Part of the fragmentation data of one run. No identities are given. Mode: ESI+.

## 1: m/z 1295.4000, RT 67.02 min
peak 341.100 102
peak 622.458 554
peak 720.817 205
peak 911.868 238
peak 1012.438 648
peak 1083.894 858
peak 1108.135 180
peak 1218.327 1000
peak 1221.160 287
peak 1233.633 459
peak 1246.064 241
peak 1277.460 253
peak 1278.139 894

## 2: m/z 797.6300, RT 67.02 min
peak 95.086 50
peak 109.101 39
peak 123.117 39
peak 135.117 27
peak 149.133 44
peak 163.148 26
peak 175.148 26
peak 184.073 839
peak 189.164 25
peak 196.073 75
peak 197.081 1000
peak 198.084 342
peak 199.086 53
peak 235.096 33
peak 264.268 60
peak 614.618 28
peak 766.618 26
peak 797.635 974

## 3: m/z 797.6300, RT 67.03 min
peak 184.075 332
peak 197.057 1000
peak 198.040 383
peak 541.514 122
peak 542.542 163
peak 600.612 205
peak 601.568 168
peak 613.675 152
peak 614.799 191
peak 646.667 141
peak 647.584 138
peak 656.689 415
peak 715.713 220
peak 738.733 675
peak 754.666 157
peak 765.819 431
peak 766.748 285
peak 779.773 600

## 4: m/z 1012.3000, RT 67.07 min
peak 429.025 386
peak 521.275 213
peak 605.764 259
peak 627.439 230
peak 659.544 228
peak 664.208 230
peak 717.743 242
peak 725.618 276
peak 781.724 197
peak 844.714 216
peak 901.043 235
peak 911.688 228
peak 950.225 584
peak 951.244 305
peak 952.292 223
peak 977.067 237
peak 980.518 235
peak 994.172 1000

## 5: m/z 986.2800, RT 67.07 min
peak 149.045 1000
peak 150.044 302
peak 151.041 390
peak 221.084 468
peak 223.081 291
peak 225.043 364
peak 227.038 347
peak 282.051 263
peak 283.048 364
peak 285.007 235
peak 287.007 391
peak 299.062 421
peak 301.058 403
peak 343.017 282
peak 359.029 236
peak 360.031 222
peak 361.026 487
peak 363.023 238

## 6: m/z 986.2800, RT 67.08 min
peak 281.024 546
peak 281.995 382
peak 282.985 837
peak 283.980 345
peak 284.959 311
peak 342.991 441
peak 357.108 484
peak 358.053 307
peak 359.138 328
peak 429.074 335
peak 430.048 539
peak 431.061 1000
peak 432.130 848
peak 433.053 739
peak 505.120 576
peak 506.117 641
peak 507.096 863
peak 508.219 341

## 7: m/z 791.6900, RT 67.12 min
peak 184.024 39
peak 491.447 92
peak 492.452 168
peak 493.459 216
peak 494.448 324
peak 519.517 542
peak 520.459 1000
peak 545.467 54
peak 546.518 105
peak 547.521 206
peak 548.490 468
peak 573.541 179
peak 574.501 447
peak 601.554 71
peak 602.537 226
peak 756.724 68
peak 773.891 75
peak 774.694 711

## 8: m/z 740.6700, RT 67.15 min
peak 437.392 218
peak 438.386 559
peak 439.374 702
peak 440.385 524
peak 441.380 409
peak 465.406 106
peak 466.397 377
peak 467.422 359
peak 551.529 63
peak 578.565 214
peak 579.562 521
peak 599.533 79
peak 605.559 59
peak 606.609 321
peak 607.594 1000
peak 681.394 61
peak 722.611 65
peak 723.668 322

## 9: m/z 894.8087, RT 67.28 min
peak 577.532 427
peak 578.538 158
peak 579.541 188
peak 593.537 80
peak 595.614 131
peak 596.526 131
peak 597.535 211
peak 598.555 151
peak 599.582 178
peak 603.659 73
peak 613.508 185
peak 620.556 213
peak 621.652 290
peak 639.476 275
peak 859.778 118
peak 876.819 100
peak 877.770 1000
peak 894.818 468

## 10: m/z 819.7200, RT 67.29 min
peak 184.036 1000
peak 185.030 223
peak 185.985 107
peak 520.546 209
peak 521.564 204
peak 522.510 141
peak 546.618 168
peak 547.520 343
peak 548.599 246
peak 563.472 156
peak 574.578 156
peak 575.603 267
peak 576.596 302
peak 759.458 127
peak 760.685 112
peak 800.811 169
peak 801.815 425
peak 802.773 779

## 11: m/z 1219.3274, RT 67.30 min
peak 281.095 499
peak 311.154 1000
peak 312.144 429
peak 341.078 447
peak 355.066 769
peak 356.082 279
peak 371.245 352
peak 385.190 438
peak 429.254 720
peak 430.172 423
peak 459.189 293
peak 503.333 320
peak 607.261 317
peak 608.493 264
peak 609.319 346
peak 683.303 375
peak 830.367 315
peak 905.280 416

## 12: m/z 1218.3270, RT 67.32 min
peak 311.016 706
peak 312.111 1000
peak 341.031 527
peak 355.101 828
peak 356.140 422
peak 371.100 505
peak 372.043 327
peak 385.179 603
peak 429.296 338
peak 430.192 612
peak 459.199 737
peak 608.251 722
peak 681.345 361
peak 755.193 376
peak 756.153 338
peak 830.325 356
peak 904.320 406
peak 1200.990 452

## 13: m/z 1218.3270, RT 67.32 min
peak 281.043 304
peak 311.065 1000
peak 340.989 441
peak 355.010 853
peak 371.039 482
peak 385.029 427
peak 429.155 997
peak 445.119 164
peak 459.175 245
peak 503.127 343
peak 519.167 158
peak 533.216 399
peak 607.300 289
peak 681.210 525
peak 829.256 271
peak 903.287 429
peak 1185.323 285
peak 1186.481 221

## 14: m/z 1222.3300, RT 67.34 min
peak 251.017 385
peak 341.005 436
peak 343.009 636
peak 357.139 418
peak 372.172 471
peak 430.133 445
peak 430.953 476
peak 432.150 517
peak 447.370 478
peak 448.120 813
peak 461.234 1000
peak 607.294 378
peak 609.310 666
peak 833.321 572
peak 906.279 587
peak 907.196 751
peak 1036.185 418
peak 1190.304 796

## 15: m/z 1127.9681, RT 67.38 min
peak 355.037 112
peak 837.796 147
peak 839.103 134
peak 843.715 132
peak 879.072 132
peak 881.957 166
peak 981.620 174
peak 1014.068 104
peak 1032.878 125
peak 1065.070 181
peak 1067.852 254
peak 1082.095 102
peak 1083.032 118
peak 1092.084 227
peak 1097.967 119
peak 1110.057 733
peak 1111.046 360
peak 1127.968 1000

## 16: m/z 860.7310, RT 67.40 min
peak 313.312 21
peak 545.561 29
peak 561.438 24
peak 575.540 1000
peak 576.456 47
peak 577.514 55
peak 578.558 58
peak 587.485 75
peak 601.508 133
peak 603.543 217
peak 604.526 89
peak 801.685 21
peak 825.673 147
peak 842.811 48
peak 843.733 272

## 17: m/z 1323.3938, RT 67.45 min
peak 105.059 36
peak 149.045 86
peak 190.216 52
peak 223.064 89
peak 237.079 1000
peak 238.080 212
peak 263.322 40
peak 299.063 41
peak 311.098 91
peak 313.341 40
peak 516.803 45
peak 559.149 39
peak 688.732 41
peak 767.789 39
peak 773.579 45
peak 774.341 46
peak 849.765 42
peak 1297.515 199

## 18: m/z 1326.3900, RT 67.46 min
peak 127.910 66
peak 149.045 66
peak 162.212 79
peak 163.061 107
peak 223.063 77
peak 237.079 1000
peak 238.079 253
peak 239.076 289
peak 354.720 85
peak 371.989 70
peak 422.211 65
peak 505.654 73
peak 1031.944 69
peak 1077.296 71
peak 1128.924 69
peak 1249.970 78
peak 1264.330 75
peak 1297.615 370

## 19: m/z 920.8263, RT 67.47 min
peak 575.677 55
peak 577.553 716
peak 579.606 59
peak 593.624 366
peak 603.568 170
peak 604.621 59
peak 605.653 83
peak 618.786 98
peak 619.613 1000
peak 620.704 87
peak 621.596 103
peak 639.572 66
peak 835.749 92
peak 838.843 92
peak 857.826 51
peak 875.831 68
peak 902.763 73
peak 903.863 128

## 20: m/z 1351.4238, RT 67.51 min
peak 371.145 143
peak 429.117 154
peak 571.698 96
peak 595.717 103
peak 783.596 35
peak 831.209 93
peak 903.635 65
peak 987.116 93
peak 1021.803 57
peak 1053.323 206
peak 1127.025 201
peak 1199.990 52
peak 1274.762 466
peak 1275.379 1000
peak 1290.581 117
peak 1293.630 193
peak 1299.922 102
peak 1316.235 92

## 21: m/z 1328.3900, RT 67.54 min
peak 1055.417 25
peak 1056.518 22
peak 1057.372 20
peak 1278.222 104
peak 1279.342 1000

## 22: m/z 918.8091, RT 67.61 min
peak 571.525 87
peak 572.607 51
peak 573.552 67
peak 577.594 364
peak 589.602 59
peak 591.627 263
peak 597.542 50
peak 603.550 358
peak 617.551 559
peak 618.584 71
peak 619.585 1000
peak 621.559 92
peak 623.597 84
peak 855.921 82
peak 873.774 196
peak 883.892 110
peak 900.882 65
peak 901.780 639

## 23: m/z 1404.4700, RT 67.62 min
peak 353.356 1000
peak 805.770 582
peak 1301.033 918
peak 1317.191 201
peak 1330.620 625
peak 1358.003 959
peak 1386.083 568
peak 1387.260 624

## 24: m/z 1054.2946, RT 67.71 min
peak 149.045 754
peak 221.084 866
peak 222.084 161
peak 225.043 549
peak 239.094 419
peak 281.051 655
peak 282.051 172
peak 285.009 400
peak 299.061 781
peak 300.062 237
peak 341.017 423
peak 342.018 179
peak 355.069 1000
peak 356.070 461
peak 359.028 499
peak 360.029 224
peak 415.037 253
peak 416.036 169

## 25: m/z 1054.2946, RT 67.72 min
peak 147.065 86
peak 149.045 1000
peak 167.055 195
peak 221.084 851
peak 225.043 683
peak 239.095 365
peak 266.999 177
peak 281.051 749
peak 285.010 658
peak 299.062 869
peak 326.965 99
peak 341.018 404
peak 344.976 301
peak 355.070 601
peak 359.028 567
peak 400.985 199
peak 415.037 154
peak 418.995 98

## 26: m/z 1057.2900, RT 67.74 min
peak 149.045 1000
peak 221.084 903
peak 222.084 289
peak 225.043 613
peak 239.094 436
peak 281.051 598
peak 282.052 315
peak 285.009 347
peak 299.062 733
peak 300.062 327
peak 301.059 288
peak 341.017 304
peak 355.069 864
peak 356.070 611
peak 357.068 455
peak 359.028 515
peak 360.029 399
peak 361.026 318

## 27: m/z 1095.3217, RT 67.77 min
peak 447.180 201
peak 500.448 241
peak 521.508 506
peak 538.239 209
peak 687.611 400
peak 809.388 351
peak 905.758 359
peak 993.035 417
peak 1007.194 179
peak 1021.568 377
peak 1034.081 328
peak 1035.044 164
peak 1035.978 605
peak 1050.325 221
peak 1057.634 261
peak 1059.168 372
peak 1077.297 1000
peak 1078.116 623

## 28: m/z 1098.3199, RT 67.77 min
peak 445.343 249
peak 593.264 176
peak 643.470 198
peak 685.531 290
peak 745.643 260
peak 802.543 205
peak 815.712 286
peak 888.861 272
peak 910.180 271
peak 935.117 364
peak 950.114 243
peak 1004.115 252
peak 1006.855 202
peak 1023.029 201
peak 1045.704 245
peak 1067.934 325
peak 1080.197 552
peak 1081.159 1000

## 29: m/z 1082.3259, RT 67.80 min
peak 281.124 662
peak 282.125 704
peak 341.016 461
peak 356.128 344
peak 371.315 318
peak 430.658 712
peak 506.513 373
peak 769.802 364
peak 799.543 363
peak 831.611 384
peak 862.143 302
peak 885.248 615
peak 896.816 351
peak 906.449 361
peak 1023.221 725
peak 1027.093 529
peak 1065.258 1000
peak 1065.901 889

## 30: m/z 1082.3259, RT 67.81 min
peak 265.076 166
peak 281.036 363
peak 355.130 823
peak 356.261 191
peak 429.330 263
peak 449.454 209
peak 503.140 687
peak 793.766 200
peak 936.540 164
peak 949.866 161
peak 1021.999 538
peak 1034.114 170
peak 1037.370 183
peak 1040.116 198
peak 1046.210 295
peak 1064.064 1000
peak 1065.256 440
peak 1073.631 314

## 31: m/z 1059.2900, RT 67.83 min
peak 149.045 903
peak 221.084 1000
peak 223.080 368
peak 225.043 468
peak 239.094 316
peak 281.051 417
peak 282.052 329
peak 283.049 343
peak 299.061 718
peak 300.062 310
peak 301.059 522
peak 355.069 428
peak 356.071 506
peak 357.067 832
peak 358.067 406
peak 359.032 337
peak 360.029 355
peak 361.025 450

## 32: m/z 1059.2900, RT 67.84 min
peak 281.009 426
peak 282.025 359
peak 283.026 446
peak 342.076 144
peak 343.011 205
peak 355.075 617
peak 356.073 750
peak 357.111 1000
peak 358.033 526
peak 359.027 208
peak 429.217 230
peak 430.084 262
peak 431.073 442
peak 432.103 341
peak 504.168 202
peak 505.115 371
peak 506.152 311
peak 1042.204 219

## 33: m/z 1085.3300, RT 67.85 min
peak 339.312 299
peak 429.091 356
peak 508.401 800
peak 509.361 483
peak 713.428 243
peak 800.539 290
peak 811.858 308
peak 832.872 442
peak 865.854 358
peak 1007.885 288
peak 1013.338 258
peak 1025.102 505
peak 1026.064 485
peak 1039.048 360
peak 1040.052 476
peak 1049.270 266
peak 1067.408 1000
peak 1068.457 267

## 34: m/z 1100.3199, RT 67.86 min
peak 363.432 197
peak 432.202 236
peak 476.543 224
peak 535.785 176
peak 816.915 160
peak 829.627 271
peak 838.598 188
peak 897.292 180
peak 938.501 158
peak 1026.061 313
peak 1039.988 155
peak 1041.705 475
peak 1050.275 294
peak 1051.406 1000
peak 1058.159 164
peak 1065.363 317
peak 1082.281 209
peak 1083.365 253

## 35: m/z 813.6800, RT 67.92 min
peak 183.990 1000
peak 627.557 22
peak 628.591 162
peak 753.574 49
peak 754.607 36
peak 795.097 24
peak 795.773 248

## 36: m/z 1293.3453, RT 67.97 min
peak 207.034 45
peak 223.063 124
peak 225.046 41
peak 228.015 44
peak 237.079 1000
peak 238.079 200
peak 239.075 181
peak 381.020 38
peak 497.326 37
peak 543.082 36
peak 650.611 36
peak 895.931 35
peak 1055.616 43
peak 1083.711 41
peak 1107.376 45
peak 1199.914 40
peak 1260.902 45
peak 1262.749 56

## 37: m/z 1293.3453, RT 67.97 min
peak 280.999 478
peak 311.203 1000
peak 327.022 369
peak 355.086 817
peak 356.110 497
peak 371.077 581
peak 385.155 656
peak 386.188 447
peak 429.117 383
peak 459.156 391
peak 609.149 467
peak 683.357 404
peak 831.287 489
peak 905.415 653
peak 1245.411 383
peak 1261.537 514
peak 1262.454 682
peak 1276.264 542

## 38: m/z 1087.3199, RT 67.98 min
peak 395.274 254
peak 632.872 218
peak 635.486 259
peak 832.590 279
peak 908.042 219
peak 924.776 290
peak 925.937 583
peak 998.919 418
peak 1024.083 704
peak 1028.070 384
peak 1040.036 241
peak 1042.002 217
peak 1051.013 299
peak 1052.178 244
peak 1058.011 495
peak 1069.163 1000
peak 1070.135 411
peak 1076.519 237

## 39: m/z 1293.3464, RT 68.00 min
peak 120.956 44
peak 134.911 51
peak 159.850 51
peak 223.061 63
peak 237.079 1000
peak 238.079 240
peak 274.979 46
peak 284.017 44
peak 292.808 49
peak 382.902 61
peak 642.962 44
peak 680.326 61
peak 751.007 45
peak 812.189 51
peak 994.802 62
peak 1262.467 68

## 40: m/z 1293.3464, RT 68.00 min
peak 311.115 755
peak 312.225 391
peak 340.983 780
peak 355.011 792
peak 355.997 643
peak 372.012 337
peak 385.121 354
peak 429.146 1000
peak 430.129 472
peak 446.277 466
peak 533.339 457
peak 607.168 435
peak 681.108 495
peak 903.219 347
peak 904.459 413
peak 978.306 390
peak 1244.504 347
peak 1260.449 593

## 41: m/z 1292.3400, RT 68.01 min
peak 281.128 453
peak 311.140 636
peak 341.102 587
peak 355.167 1000
peak 371.115 477
peak 385.188 515
peak 429.105 928
peak 445.172 491
peak 459.239 360
peak 503.265 473
peak 533.132 269
peak 607.261 558
peak 681.318 401
peak 829.290 418
peak 903.394 438
peak 977.286 580
peak 1243.517 319
peak 1259.490 356

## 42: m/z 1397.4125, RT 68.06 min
peak 356.167 40
peak 460.225 38
peak 607.197 42
peak 609.281 42
peak 740.370 57
peak 903.211 59
peak 979.269 111
peak 1052.627 52
peak 1053.247 144
peak 1127.181 98
peak 1349.502 1000

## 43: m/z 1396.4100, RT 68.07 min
peak 445.302 46
peak 533.175 22
peak 940.021 34
peak 1051.471 26
peak 1125.283 141
peak 1308.552 73
peak 1339.373 21
peak 1346.870 315
peak 1347.501 1000
peak 1348.544 65
peak 1360.607 21
peak 1378.562 39

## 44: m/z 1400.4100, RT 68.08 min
peak 488.187 60
peak 609.215 20
peak 757.221 62
peak 823.510 31
peak 832.218 28
peak 1055.573 80
peak 1127.654 64
peak 1128.440 46
peak 1350.953 426
peak 1351.610 1000

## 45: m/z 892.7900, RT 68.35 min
peak 477.390 62
peak 493.494 99
peak 547.491 247
peak 549.508 92
peak 575.574 317
peak 577.560 1000
peak 578.554 109
peak 579.587 85
peak 591.538 144
peak 593.572 372
peak 601.563 407
peak 603.547 62
peak 605.689 124
peak 619.547 781
peak 621.545 46
peak 839.873 53
peak 857.810 517
peak 875.715 591

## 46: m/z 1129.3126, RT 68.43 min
peak 149.045 744
peak 221.084 1000
peak 225.043 546
peak 239.095 365
peak 281.051 487
peak 282.052 151
peak 285.010 341
peak 299.062 588
peak 300.063 152
peak 301.059 154
peak 341.018 398
peak 355.070 766
peak 356.070 330
peak 357.068 265
peak 359.028 566
peak 360.030 242
peak 361.025 206
peak 415.037 210

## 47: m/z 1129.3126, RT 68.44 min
peak 149.045 857
peak 167.055 175
peak 221.084 1000
peak 222.084 209
peak 225.043 666
peak 239.094 419
peak 281.051 585
peak 285.009 409
peak 299.061 711
peak 300.062 216
peak 341.018 481
peak 342.018 228
peak 344.976 185
peak 355.069 939
peak 356.070 475
peak 359.028 746
peak 360.029 335
peak 415.036 203

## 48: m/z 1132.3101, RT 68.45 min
peak 149.045 1000
peak 221.084 652
peak 225.043 651
peak 239.095 280
peak 281.051 385
peak 283.048 242
peak 285.009 477
peak 286.010 225
peak 287.007 221
peak 299.062 498
peak 300.062 312
peak 301.059 271
peak 341.017 275
peak 343.016 223
peak 355.071 226
peak 359.028 394
peak 360.029 237
peak 361.026 279

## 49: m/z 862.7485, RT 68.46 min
peak 313.297 22
peak 545.515 40
peak 563.509 27
peak 575.542 59
peak 577.524 1000
peak 589.598 82
peak 591.595 32
peak 603.539 115
peak 605.572 128
peak 827.752 75
peak 844.702 30
peak 845.765 192

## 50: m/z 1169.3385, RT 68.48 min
peak 309.104 204
peak 499.674 115
peak 506.145 162
peak 576.731 160
peak 702.847 315
peak 869.687 198
peak 897.606 132
peak 996.075 174
peak 1041.136 117
peak 1080.083 284
peak 1091.919 144
peak 1108.479 118
peak 1110.841 424
peak 1118.430 134
peak 1135.229 181
peak 1135.983 428
peak 1152.213 1000
peak 1153.146 494

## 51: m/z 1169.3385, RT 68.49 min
peak 334.172 238
peak 359.304 188
peak 764.061 221
peak 811.107 221
peak 884.857 236
peak 913.028 183
peak 921.920 184
peak 950.912 173
peak 956.844 207
peak 968.966 209
peak 1039.211 277
peak 1054.984 172
peak 1106.167 329
peak 1109.106 561
peak 1110.292 170
peak 1134.155 269
peak 1151.308 1000
peak 1152.104 581

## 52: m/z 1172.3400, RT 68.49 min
peak 266.987 359
peak 355.183 442
peak 371.296 777
peak 371.917 249
peak 393.349 249
peak 429.104 333
peak 488.358 267
peak 567.691 378
peak 660.435 272
peak 908.711 505
peak 914.037 347
peak 919.685 716
peak 952.006 314
peak 970.089 239
peak 1042.087 229
peak 1137.034 242
peak 1154.126 1000
peak 1155.318 539

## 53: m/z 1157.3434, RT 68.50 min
peak 354.822 681
peak 357.163 1000
peak 429.163 497
peak 431.116 525
peak 503.066 721
peak 515.283 780
peak 577.388 575
peak 731.809 580
peak 923.994 724
peak 975.928 523
peak 995.747 527
peak 1007.932 546
peak 1010.985 460
peak 1076.324 545
peak 1099.743 626
peak 1113.240 468
peak 1125.572 529
peak 1139.995 685

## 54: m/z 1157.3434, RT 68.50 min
peak 269.230 293
peak 543.309 279
peak 735.725 220
peak 767.681 261
peak 872.932 437
peak 955.539 397
peak 965.247 244
peak 968.155 217
peak 982.035 489
peak 1009.734 266
peak 1047.162 264
peak 1094.210 593
peak 1112.343 337
peak 1121.698 395
peak 1127.163 372
peak 1139.099 1000
peak 1140.151 354
peak 1141.319 215

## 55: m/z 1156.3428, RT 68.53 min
peak 341.046 244
peak 355.149 1000
peak 429.246 511
peak 743.470 291
peak 809.976 229
peak 873.815 297
peak 882.059 232
peak 952.724 272
peak 964.884 296
peak 1038.087 471
peak 1039.066 221
peak 1049.744 226
peak 1095.979 528
peak 1097.001 690
peak 1111.422 287
peak 1121.111 589
peak 1138.078 834
peak 1139.065 332

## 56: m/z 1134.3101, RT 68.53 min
peak 281.039 260
peak 282.013 270
peak 282.980 462
peak 340.943 228
peak 342.967 358
peak 355.031 500
peak 356.042 466
peak 357.046 958
peak 358.096 634
peak 359.012 246
peak 429.050 423
peak 430.083 486
peak 431.066 1000
peak 432.038 807
peak 433.045 497
peak 434.137 223
peak 505.010 301
peak 1117.182 272

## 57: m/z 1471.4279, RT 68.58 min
peak 599.580 62
peak 873.543 104
peak 979.559 71
peak 1053.413 33
peak 1126.195 72
peak 1200.237 40
peak 1201.238 139
peak 1202.071 35
peak 1280.493 35
peak 1358.473 65
peak 1409.635 34
peak 1412.440 41
peak 1422.559 95
peak 1423.453 1000
peak 1442.146 74

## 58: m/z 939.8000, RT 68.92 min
peak 306.088 73
peak 549.486 126
peak 601.678 92
peak 623.614 604
peak 640.498 122
peak 641.625 99
peak 657.670 222
peak 659.607 301
peak 685.432 120
peak 879.777 289
peak 880.907 132
peak 882.207 148
peak 894.078 68
peak 894.877 128
peak 903.956 82
peak 921.276 81
peak 921.944 1000
peak 922.784 356

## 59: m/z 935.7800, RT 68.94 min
peak 300.295 26
peak 339.312 23
peak 587.631 35
peak 588.610 60
peak 600.625 24
peak 601.573 247
peak 602.573 380
peak 603.525 22
peak 604.605 31
peak 635.596 89
peak 636.620 186
peak 637.595 80
peak 638.577 231
peak 650.671 28
peak 900.944 70
peak 917.834 70
peak 918.835 1000
peak 919.662 25

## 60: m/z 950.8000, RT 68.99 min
peak 601.567 86
peak 602.628 264
peak 603.558 571
peak 604.567 600
peak 605.649 316
peak 622.534 118
peak 623.513 97
peak 646.494 126
peak 649.536 102
peak 650.593 127
peak 651.657 120
peak 652.586 68
peak 669.451 85
peak 671.587 83
peak 694.468 135
peak 932.823 92
peak 933.798 765
peak 950.789 1000

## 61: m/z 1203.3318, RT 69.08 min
peak 149.045 873
peak 221.084 1000
peak 222.084 177
peak 225.043 718
peak 239.094 448
peak 281.051 729
peak 282.052 175
peak 285.009 400
peak 299.061 846
peak 300.061 223
peak 341.017 548
peak 342.018 184
peak 344.976 176
peak 355.069 797
peak 356.070 343
peak 359.028 702
peak 360.029 260
peak 415.036 251

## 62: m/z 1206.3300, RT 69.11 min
peak 281.022 518
peak 281.956 287
peak 283.052 376
peak 340.986 264
peak 341.976 306
peak 343.028 399
peak 354.980 837
peak 356.026 685
peak 357.107 698
peak 429.073 854
peak 430.078 556
peak 431.032 1000
peak 432.025 581
peak 504.218 495
peak 505.171 613
peak 506.094 460
peak 1173.252 360
peak 1189.220 404

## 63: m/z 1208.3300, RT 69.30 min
peak 281.022 250
peak 282.053 261
peak 282.983 400
peak 342.032 238
peak 343.103 214
peak 344.095 219
peak 355.140 395
peak 356.095 237
peak 357.117 671
peak 357.987 234
peak 429.119 285
peak 430.116 482
peak 431.113 1000
peak 433.145 438
peak 505.072 237
peak 506.165 282
peak 1174.760 255
peak 1191.246 356

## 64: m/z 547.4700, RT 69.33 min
peak 121.055 127
peak 123.060 121
peak 135.050 215
peak 137.070 111
peak 149.081 166
peak 163.128 137
peak 175.169 96
peak 211.139 346
peak 219.148 207
peak 237.173 711
peak 245.180 226
peak 263.201 585
peak 265.214 166
peak 285.215 334
peak 293.222 112
peak 311.236 300
peak 319.251 1000
peak 473.445 287

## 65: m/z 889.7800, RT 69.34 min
peak 573.599 123
peak 574.685 83
peak 575.694 102
peak 576.551 84
peak 589.645 150
peak 590.541 292
peak 591.537 58
peak 592.608 180
peak 601.672 84
peak 602.577 85
peak 607.656 68
peak 609.581 122
peak 617.628 136
peak 618.557 342
peak 619.638 73
peak 854.782 261
peak 871.732 157
peak 872.811 1000

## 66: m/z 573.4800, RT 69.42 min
peak 121.069 97
peak 135.072 152
peak 149.117 151
peak 163.130 158
peak 175.122 95
peak 219.180 157
peak 237.195 537
peak 245.221 258
peak 263.212 642
peak 293.236 120
peak 301.268 101
peak 311.232 374
peak 319.255 1000
peak 337.258 261
peak 481.455 188
peak 499.496 491
peak 517.492 537
peak 555.520 124

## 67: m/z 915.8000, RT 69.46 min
peak 573.582 41
peak 574.646 49
peak 575.759 71
peak 601.644 69
peak 602.632 90
peak 604.694 57
peak 615.636 83
peak 616.635 129
peak 617.621 52
peak 618.583 75
peak 619.728 43
peak 659.554 39
peak 855.918 91
peak 870.852 37
peak 880.871 67
peak 897.101 45
peak 897.968 253
peak 898.785 1000

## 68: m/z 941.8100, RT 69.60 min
peak 575.594 217
peak 576.621 295
peak 602.560 390
peak 613.729 200
peak 614.590 173
peak 629.656 310
peak 643.506 248
peak 659.426 344
peak 661.572 216
peak 671.575 311
peak 685.572 184
peak 783.677 169
peak 881.847 347
peak 882.946 169
peak 883.701 186
peak 897.096 256
peak 923.879 1000
peak 924.957 327

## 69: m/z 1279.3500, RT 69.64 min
peak 281.057 464
peak 282.032 182
peak 327.977 129
peak 340.974 326
peak 341.945 225
peak 343.094 218
peak 355.018 1000
peak 356.019 631
peak 357.039 417
peak 358.019 120
peak 429.090 854
peak 430.090 494
peak 431.099 358
peak 432.096 146
peak 503.129 295
peak 504.109 354
peak 505.136 287
peak 1246.337 185

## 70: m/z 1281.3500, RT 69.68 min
peak 281.065 727
peak 282.098 314
peak 283.042 314
peak 340.988 467
peak 343.025 511
peak 355.149 856
peak 356.161 772
peak 357.057 819
peak 358.017 529
peak 429.079 622
peak 430.149 771
peak 431.098 1000
peak 432.138 520
peak 504.210 379
peak 505.181 447
peak 506.212 489
peak 1248.176 523
peak 1264.395 346

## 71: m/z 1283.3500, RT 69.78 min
peak 283.033 341
peak 342.013 328
peak 343.962 283
peak 355.041 418
peak 356.057 366
peak 357.018 924
peak 358.050 636
peak 359.126 397
peak 429.088 757
peak 430.069 479
peak 430.999 1000
peak 432.065 675
peak 433.973 299
peak 505.161 557
peak 506.157 301
peak 507.233 443
peak 1249.634 266
peak 1250.266 277

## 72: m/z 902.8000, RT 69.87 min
peak 573.564 57
peak 599.591 38
peak 600.637 55
peak 601.556 129
peak 602.566 205
peak 603.557 250
peak 604.548 195
peak 605.573 173
peak 606.587 68
peak 621.505 149
peak 623.523 149
peak 625.588 57
peak 645.507 101
peak 646.584 80
peak 647.555 57
peak 867.886 65
peak 884.852 61
peak 885.841 1000

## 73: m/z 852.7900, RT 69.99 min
peak 550.518 274
peak 551.541 654
peak 552.533 771
peak 553.540 567
peak 571.490 257
peak 576.560 130
peak 577.546 490
peak 578.548 821
peak 579.558 1000
peak 580.565 656
peak 581.531 469
peak 597.516 293
peak 599.528 180
peak 606.551 135
peak 607.602 154
peak 625.594 131
peak 834.826 86
peak 835.860 479

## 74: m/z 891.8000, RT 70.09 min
peak 575.068 85
peak 575.694 178
peak 576.605 197
peak 577.580 79
peak 578.632 111
peak 591.570 406
peak 592.544 1000
peak 593.663 80
peak 603.674 126
peak 604.627 159
peak 611.530 122
peak 617.553 152
peak 618.589 256
peak 619.580 177
peak 620.661 383
peak 856.808 397
peak 873.807 128
peak 874.837 613

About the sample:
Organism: Mus musculus
Acquired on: LTQ Orbitrap Velos
Material: lung
Method: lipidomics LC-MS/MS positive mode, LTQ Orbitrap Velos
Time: 2 days
Dataset: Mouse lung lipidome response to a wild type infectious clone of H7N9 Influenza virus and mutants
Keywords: omics, lipidomics, H7N9
MassIVE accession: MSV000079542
